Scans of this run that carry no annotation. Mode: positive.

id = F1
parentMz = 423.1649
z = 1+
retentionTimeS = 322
#m/e,abundance
253.1223,21
267.1388,20
295.1335,21
313.1438,30
331.1550,20
341.1397,41
341.1762,24
359.1503,40
377.1583,27
387.1395,34
387.1860,23
405.1497,49
405.1959,23
423.1653,100
END

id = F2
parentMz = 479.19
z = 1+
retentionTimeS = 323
#m/e,abundance
93.0701,17
107.0858,19
119.0857,16
175.1118,17
227.1077,17
351.1595,17
369.1700,19
397.1636,32
415.1794,32
419.1713,17
443.1637,24
447.3472,26
461.1850,36
479.1964,100
END

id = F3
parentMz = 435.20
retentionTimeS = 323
#m/e,abundance
135.0807,41
241.1232,39
297.1472,52
325.1429,45
343.1535,65
353.1384,57
353.1758,57
371.1460,72
371.1916,46
389.1584,64
399.1364,63
399.1902,40
417.1484,100
417.1949,45
END

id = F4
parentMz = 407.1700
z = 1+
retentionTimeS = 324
#m/e,abundance
225.1280,15
255.1379,16
283.1326,21
297.1479,34
301.1425,17
315.1584,23
325.1433,34
329.1385,19
343.1548,53
361.1660,31
371.1493,33
371.1874,15
389.1593,56
407.1696,100
END

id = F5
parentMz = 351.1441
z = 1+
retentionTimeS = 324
#m/e,abundance
199.1120,28
217.1227,27
241.1225,39
245.1171,30
259.1325,37
269.1174,31
287.1276,60
287.1638,38
305.1380,47
315.1222,31
315.1588,38
333.1331,59
333.1699,46
351.1431,100
END

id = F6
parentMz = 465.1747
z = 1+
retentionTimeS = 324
#m/e,abundance
107.0855,19
109.0649,19
157.1010,19
187.1123,19
309.1487,23
355.1546,26
383.1461,27
383.1908,21
401.1550,30
401.2049,22
429.1472,29
447.1584,39
447.3439,20
465.1734,100
END

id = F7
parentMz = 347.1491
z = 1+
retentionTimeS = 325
#m/e,abundance
119.0856,12
157.1015,19
159.1168,12
227.1073,12
227.1429,12
241.1223,14
255.1380,24
283.1328,28
283.1680,11
301.1432,40
311.1276,13
329.1388,36
329.1757,17
347.1490,100
END

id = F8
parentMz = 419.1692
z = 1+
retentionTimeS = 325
#m/e,abundance
267.1386,10
281.1541,11
295.1332,10
309.1483,11
313.1433,9
327.1590,14
337.1431,15
355.1541,18
355.1915,10
373.1646,16
383.1443,14
401.1597,25
401.2015,9
419.1703,100
END

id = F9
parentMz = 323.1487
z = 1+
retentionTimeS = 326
#m/e,abundance
119.0857,35
133.1012,35
145.1013,35
171.1169,34
203.1069,35
213.1275,36
217.1226,52
231.1383,57
241.1222,42
259.1331,90
277.1435,58
287.1276,56
305.1382,100
323.1491,92
END

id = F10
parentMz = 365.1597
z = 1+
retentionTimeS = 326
#m/e,abundance
171.1170,32
199.1115,27
241.1223,40
255.1382,49
257.1538,27
259.1327,27
273.1486,47
283.1327,44
287.1275,30
301.1431,87
319.1544,58
329.1386,61
347.1494,87
365.1599,100
END

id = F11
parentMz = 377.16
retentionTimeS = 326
#m/e,abundance
115.0391,19
157.1014,17
225.1277,17
253.1225,21
267.1381,25
271.1333,22
285.1485,29
295.1324,26
313.1432,46
331.1545,40
341.1381,34
359.1498,60
359.1873,19
377.1594,100
END

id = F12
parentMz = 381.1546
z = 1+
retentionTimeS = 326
#m/e,abundance
243.1383,35
257.1173,40
271.1328,56
289.1437,48
299.1277,61
299.1638,40
317.1387,92
317.1746,40
335.1487,53
345.1335,59
345.1705,48
363.1445,99
363.1826,40
381.1517,100
END

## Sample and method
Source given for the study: environmental samples
Mass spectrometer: Q Exactive
Study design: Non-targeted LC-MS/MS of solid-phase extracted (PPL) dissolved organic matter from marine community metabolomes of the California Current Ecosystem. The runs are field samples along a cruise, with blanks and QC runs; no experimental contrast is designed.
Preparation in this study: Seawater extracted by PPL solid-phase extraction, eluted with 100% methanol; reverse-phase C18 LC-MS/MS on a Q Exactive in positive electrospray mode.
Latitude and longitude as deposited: 34.85 N, 121.51 W
Extract: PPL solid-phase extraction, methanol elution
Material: seawater dissolved organic matter
Method: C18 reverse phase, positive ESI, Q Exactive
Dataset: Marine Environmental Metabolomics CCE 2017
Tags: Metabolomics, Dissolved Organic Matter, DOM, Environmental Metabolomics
